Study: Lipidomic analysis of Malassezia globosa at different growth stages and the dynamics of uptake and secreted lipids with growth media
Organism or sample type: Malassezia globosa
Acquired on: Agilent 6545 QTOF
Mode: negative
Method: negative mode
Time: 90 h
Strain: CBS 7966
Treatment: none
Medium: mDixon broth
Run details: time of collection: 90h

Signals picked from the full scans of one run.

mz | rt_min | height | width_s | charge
116.026 | 21.95 | 1.2e3 | 3 | -
335.013 | 21.95 | 1.0e3 | 3 | -
102.005 | 21.97 | 1.5e3 | 2 | -
566.382 | 21.97 | 9.3e2 | 2 | -
443.321 | 21.97 | 9.0e2 | 2 | -
559.329 | 21.97 | 8.7e2 | 3 | -
312.172 | 21.98 | 1.3e3 | 5 | -
219.028 | 21.98 | 9.1e2 | 12 | -
247.062 | 21.98 | 8.5e2 | 4 | -
248.970 | 21.99 | 8.5e2 | 5 | -
783.563 | 22.03 | 1.2e3 | 15 | -
770.623 | 22.03 | 8.6e2 | 2 | -
157.012 | 22.04 | 1.5e3 | 4 | -
202.019 | 22.04 | 1.2e3 | 14 | -
161.004 | 22.04 | 8.8e2 | 12 | -
399.294 | 22.04 | 1.2e3 | 5 | -
414.328 | 22.04 | 8.9e2 | 6 | -
1527.354 | 22.05 | 1.4e3 | 5 | 1
412.312 | 22.05 | 1.0e3 | 8 | -
447.315 | 22.05 | 1.9e3 | 10 | -
261.004 | 22.05 | 1.6e3 | 7 | -
156.014 | 22.05 | 1.6e3 | 3 | -
607.461 | 22.05 | 1.5e3 | 4 | -
509.317 | 22.05 | 1.5e3 | 5 | -
260.008 | 22.05 | 1.4e3 | 5 | -
444.321 | 22.05 | 1.3e3 | 8 | -
275.057 | 22.05 | 1.2e3 | 10 | -
713.623 | 22.05 | 1.1e3 | 5 | -
274.060 | 22.06 | 1.2e3 | 9 | -
372.067 | 22.06 | 8.9e2 | 4 | -
200.059 | 22.06 | 8.6e2 | 5 | -
453.290 | 22.06 | 1.9e3 | 6 | -
446.320 | 22.06 | 1.5e3 | 8 | -
529.464 | 22.06 | 1.4e3 | 5 | 1
431.300 | 22.06 | 1.3e3 | 4 | -
500.366 | 22.06 | 1.2e3 | 6 | -
202.999 | 22.06 | 1.2e3 | 12 | -
144.052 | 22.06 | 1.1e3 | 10 | -
1454.332 | 22.06 | 1.0e3 | 4 | 1
314.080 | 22.06 | 9.0e2 | 6 | -
